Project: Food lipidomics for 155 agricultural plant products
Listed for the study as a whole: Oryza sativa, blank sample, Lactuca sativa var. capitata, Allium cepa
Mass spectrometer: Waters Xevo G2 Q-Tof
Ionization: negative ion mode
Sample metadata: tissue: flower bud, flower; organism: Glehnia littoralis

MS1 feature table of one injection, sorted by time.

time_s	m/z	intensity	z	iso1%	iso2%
445	931.725	5.8e2	-	-	-
445	674.482	4.7e2	-	-	-
445	142.886	2.9e2	-	-	-
445	110.042	2.8e2	-	-	-
446	299.199	6.7e2	-	-	-
446	1448.955	5.6e2	-	-	-
446	101.934	2.4e2	-	-	-
446	1447.981	7.9e2	-	-	-
446	1450.963	4.6e2	-	-	-
446	919.741	4.3e2	-	-	-
446	257.825	3.0e2	-	-	-
446	673.482	8.6e2	-	-	-
446	320.716	4.3e2	-	-	-
446	735.459	3.1e2	-	-	-
446	756.454	3.0e2	-	-	-
446	933.720	2.4e2	-	-	-
446	958.743	2.1e2	-	-	-
446	1425.967	3.9e2	-	-	-
446	929.748	3.7e2	-	-	-
446	674.473	3.7e2	-	-	-
446	219.848	2.9e2	-	-	-
446	134.036	2.4e2	-	-	-
446	1049.886	2.3e2	-	-	-
446	759.449	2.1e2	-	-	-
446	485.285	2.1e2	-	-	-
447	299.207	8.1e2	-	-	-
447	962.770	7.8e2	1	36	-
447	432.628	3.9e2	-	-	-
447	1050.884	3.3e2	-	-	-
447	962.750	5.4e2	-	-	-
447	199.804	4.7e2	-	-	-
448	910.728	7.1e2	-	-	-
448	932.723	5.4e2	-	-	-
448	219.844	4.5e2	-	-	-
448	951.739	8.8e2	1	67	-
448	148.050	2.5e2	-	-	-
448	757.440	2.7e2	-	-	-
448	191.022	2.4e2	-	-	-
448	106.042	2.3e2	-	-	-
449	698.485	8.8e2	-	-	-
449	696.468	7.9e2	-	-	-
449	1452.975	3.2e2	-	-	-
449	756.436	2.2e2	-	-	-
449	955.747	3.0e2	-	-	-
449	139.011	2.1e2	-	-	-
449	700.500	6.7e2	-	-	-
449	909.719	4.3e2	-	-	-
449	962.758	4.1e2	-	-	-
449	935.726	3.1e2	-	-	-
449	701.491	2.1e2	-	-	-
449	799.426	7.2e2	-	-	-
449	162.840	6.9e2	-	-	-
450	669.449	7.2e2	-	-	-
450	221.840	3.7e2	-	-	-
450	119.021	2.1e2	-	-	-
450	788.625	2.9e2	-	-	-
450	910.720	3.4e2	-	-	-
450	322.717	4.4e2	-	-	-
450	485.289	2.4e2	-	-	-
451	159.978	2.6e2	-	-	-
451	701.502	2.3e2	-	-	-
451	919.754	2.8e2	-	-	-
452	299.204	8.9e2	-	-	-
452	848.766	6.7e2	1	51	-
452	219.846	3.4e2	-	-	-
452	787.632	3.0e2	-	-	-
452	739.448	2.9e2	-	-	-
452	934.721	6.0e2	-	-	-
452	1447.973	6.1e2	-	-	-
452	136.054	2.7e2	-	-	-
452	485.277	2.3e2	-	-	-
453	109.040	8.4e2	-	-	-
453	1450.977	4.8e2	-	-	-
453	936.737	3.9e2	-	-	-
453	152.042	2.9e2	-	-	-
453	197.811	7.7e2	-	-	-
453	957.761	2.2e2	-	-	-
453	960.747	4.5e2	1	68	-
453	693.452	3.2e2	-	-	-
453	137.031	2.1e2	-	-	-
453	771.396	3.3e2	-	-	-
454	936.719	2.4e2	-	-	-
454	935.728	6.2e2	-	-	-
454	960.731	5.1e2	-	-	-
454	758.468	3.5e2	-	-	-
454	756.437	4.6e2	-	-	-
454	992.790	4.9e2	-	-	-
455	793.436	3.7e2	-	-	-
455	299.200	7.6e2	-	-	-
455	734.460	4.0e2	-	-	-
455	124.056	3.2e2	-	-	-
455	187.940	2.2e2	-	-	-
455	142.882	3.3e2	-	-	-
455	1451.972	2.9e2	-	-	-
456	1037.804	4.2e2	-	-	-
456	144.882	5.6e2	-	-	-
456	221.840	2.6e2	-	-	-
456	669.451	2.2e2	-	-	-
456	133.041	2.0e2	-	-	-
456	946.766	2.0e2	-	-	-
